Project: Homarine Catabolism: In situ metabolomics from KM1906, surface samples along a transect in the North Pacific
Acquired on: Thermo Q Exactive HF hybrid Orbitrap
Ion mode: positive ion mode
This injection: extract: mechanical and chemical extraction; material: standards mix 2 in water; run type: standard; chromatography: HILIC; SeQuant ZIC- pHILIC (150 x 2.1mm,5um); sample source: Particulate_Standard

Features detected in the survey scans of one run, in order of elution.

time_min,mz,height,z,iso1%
17.23,78.956,2.3e4,-,-
17.23,175.054,2.1e4,-,-
17.24,300.885,3.9e4,-,-
17.24,547.916,2.3e4,-,-
17.24,73.040,2.1e4,-,-
17.24,344.892,2.1e4,-,-
17.26,375.938,2.2e4,-,-
17.27,207.018,9.3e4,-,-
17.27,115.964,5.7e4,-,-
17.29,156.991,7.7e4,-,-
17.31,234.918,3.3e4,-,-
17.32,139.988,1.2e5,-,-
17.32,214.984,8.2e4,-,-
17.32,216.979,3.2e4,-,-
17.34,113.108,1.6e5,1,9
17.34,208.935,8.4e4,-,-
17.34,230.916,6.7e4,-,-
17.34,164.971,5.9e4,-,-
17.34,141.983,4.9e4,-,-
17.34,180.982,4.9e4,-,-
17.34,460.855,2.4e4,-,-
17.34,396.395,2.3e4,-,-
17.34,316.188,2.2e4,-,-
17.35,322.910,1.0e5,-,-
17.35,140.959,4.3e4,-,-
17.35,198.001,2.3e4,-,-
17.37,193.002,1.2e5,-,-
17.37,158.986,3.8e4,-,-
17.38,105.045,4.4e4,-,-
17.38,356.881,3.7e4,-,-
17.40,194.997,5.1e4,-,-
17.40,165.991,3.1e4,-,-
17.41,166.050,2.1e4,-,-
17.44,178.986,1.1e5,-,-
17.46,273.127,2.2e4,-,-
17.46,216.159,2.1e4,-,-
17.49,113.108,1.4e5,-,-
17.49,421.823,3.5e4,-,-
17.49,264.893,2.9e4,-,-
17.49,517.862,2.8e4,-,-
17.51,325.897,1.5e5,-,-
17.51,328.834,5.4e4,-,-
17.51,258.930,2.6e4,-,-
17.51,562.810,2.4e4,-,-
17.51,357.892,2.3e4,-,-
17.52,362.847,9.9e4,-,-
17.52,541.796,4.4e4,-,-
17.52,544.799,2.4e4,-,-
17.52,123.067,2.4e4,-,-
17.52,96.053,2.2e4,-,-
17.52,516.864,2.1e4,-,-
17.54,340.866,1.5e5,-,-
17.54,640.787,3.7e4,-,-
17.54,360.906,3.5e4,-,-
17.54,754.757,3.4e4,-,-
17.54,624.728,2.8e4,-,-
17.54,72.045,2.2e4,-,-
17.54,178.058,2.1e4,-,-
17.55,259.937,9.0e4,-,-
17.55,502.786,6.3e4,-,-
17.57,546.751,1.2e5,-,-
17.57,497.832,8.3e4,-,-
17.57,278.862,5.1e4,-,-
17.57,776.740,4.5e4,-,-
17.57,536.841,3.7e4,-,-
17.57,298.959,2.9e4,-,-
17.57,574.826,2.2e4,-,-
17.58,335.910,1.4e5,-,-
17.58,303.915,8.4e4,-,-
17.58,307.946,3.8e4,-,-
17.58,597.791,3.3e4,-,-
17.58,186.185,2.1e4,-,-
17.60,347.879,4.6e4,-,-
17.60,568.733,3.9e4,-,-
17.60,522.817,3.6e4,-,-
17.60,384.829,3.5e4,-,-
17.60,781.694,2.4e4,-,-
17.61,300.844,5.4e4,-,-
17.61,602.746,3.3e4,-,-
17.61,322.826,3.0e4,-,-
17.61,258.937,2.1e4,-,-
17.63,520.355,4.7e4,-,-
17.63,195.088,2.2e4,-,-
17.63,584.791,2.2e4,-,-
17.66,169.086,2.1e4,-,-
17.68,662.769,2.7e4,-,-
17.68,102.067,2.2e4,-,-
17.69,113.108,1.5e5,1,9
17.69,230.175,2.5e4,-,-
17.74,93.070,2.1e4,-,-
17.77,295.973,2.2e4,-,-
17.79,596.879,3.3e4,1,33
17.80,244.933,2.7e4,-,-
17.85,223.075,5.5e4,-,-
17.85,468.942,2.5e4,-,-
17.86,393.958,3.1e4,-,-
17.90,390.964,4.9e4,-,-
17.91,183.102,2.3e4,-,-
17.94,211.096,3.4e4,-,-
17.94,656.845,2.6e4,-,-
17.94,178.123,2.1e4,-,-
17.96,113.108,1.5e5,-,-
17.99,477.869,2.2e4,-,-
18.00,133.097,2.7e4,-,-
18.16,342.855,9.4e4,-,-
18.16,364.837,6.8e4,-,-
18.16,354.926,5.2e4,-,-
18.16,386.819,2.9e4,-,-
18.21,148.097,2.1e4,-,-
18.22,60.058,9.8e4,-,-
18.22,359.881,2.2e4,-,-
18.25,240.142,2.1e4,-,-
18.30,96.056,4.7e4,-,-
18.30,159.022,4.4e4,-,-
18.30,578.868,3.2e4,-,-
18.30,70.041,2.9e4,-,-
18.30,108.045,2.9e4,-,-
18.30,277.098,2.7e4,-,-
18.32,85.051,5.3e4,-,-
18.32,357.973,2.2e4,-,-
18.33,113.046,2.5e4,-,-
18.33,86.097,2.3e4,-,-
18.35,77.039,5.3e4,-,-
18.35,552.871,3.5e4,-,-
18.35,147.113,3.0e4,-,-
18.36,102.092,1.2e5,-,-
18.39,60.058,9.6e4,-,-
18.43,86.061,1.5e5,-,-
18.44,188.948,3.1e4,-,-
18.44,396.395,2.1e4,-,-
18.46,113.108,1.5e5,-,-
18.46,470.938,2.9e4,-,-
18.46,172.153,2.4e4,-,-
18.47,504.862,3.9e4,-,-
18.49,85.077,4.2e4,-,-
18.49,595.882,2.1e4,-,-
18.50,232.912,2.7e4,-,-
18.55,500.891,2.8e4,-,-
18.60,581.842,2.2e4,-,-
18.66,202.964,3.2e4,-,-
18.67,60.058,9.9e4,-,-
18.69,181.014,2.1e4,-,-
18.71,476.892,2.5e4,-,-
18.84,135.117,2.3e4,-,-
18.88,208.127,2.1e4,-,-
18.91,419.316,2.1e4,-,-
18.95,81.071,2.2e4,-,-
19.03,113.108,1.4e5,-,-
19.08,518.901,3.6e4,-,-
19.08,116.002,2.2e4,-,-
19.11,120.056,5.5e4,-,-
19.11,304.900,5.4e4,-,-
19.11,69.045,5.3e4,-,-
19.11,96.056,4.8e4,-,-
19.11,159.022,4.7e4,-,-
19.11,137.057,4.0e4,-,-
19.11,113.046,2.4e4,-,-
19.11,107.061,2.3e4,-,-
19.11,70.041,2.3e4,-,-
19.13,85.051,5.5e4,-,-
19.13,136.076,2.4e4,-,-
19.13,97.051,2.4e4,-,-
19.14,102.092,1.3e5,-,-
19.14,122.060,2.6e4,-,-
19.14,84.081,2.1e4,-,-
19.16,166.050,2.2e4,-,-
19.17,210.930,3.7e4,-,-
19.17,556.842,2.2e4,-,-
19.20,260.151,3.4e4,-,-
19.20,231.159,2.1e4,-,-
19.20,357.973,2.1e4,-,-
19.25,261.121,3.8e4,-,-
19.25,128.071,2.2e4,-,-
19.25,153.077,2.2e4,-,-
19.28,178.123,2.1e4,-,-
19.30,208.935,8.4e4,-,-
19.30,60.058,7.9e4,-,-
19.30,140.082,2.2e4,-,-
19.31,86.061,1.6e5,-,-
19.33,123.056,1.6e5,-,-
19.33,132.102,1.6e5,-,-
19.33,127.073,1.5e5,-,-
19.33,268.104,1.5e5,-,-
19.33,126.066,1.4e5,-,-
19.33,139.050,1.3e5,-,-
19.33,252.109,8.8e4,-,-
19.33,84.045,8.6e4,-,-
19.33,102.055,8.2e4,-,-
19.33,230.085,7.6e4,-,-
19.33,124.039,6.2e4,-,-
19.33,97.077,5.9e4,-,-
19.33,90.092,5.8e4,-,-
19.33,90.055,5.7e4,-,-
19.33,368.098,3.7e4,-,-
19.33,89.035,3.4e4,-,-
19.33,87.045,3.3e4,-,-
19.33,114.067,3.2e4,-,-
19.33,382.130,3.1e4,-,-
19.33,148.060,3.0e4,-,-
19.33,365.106,2.7e4,-,-
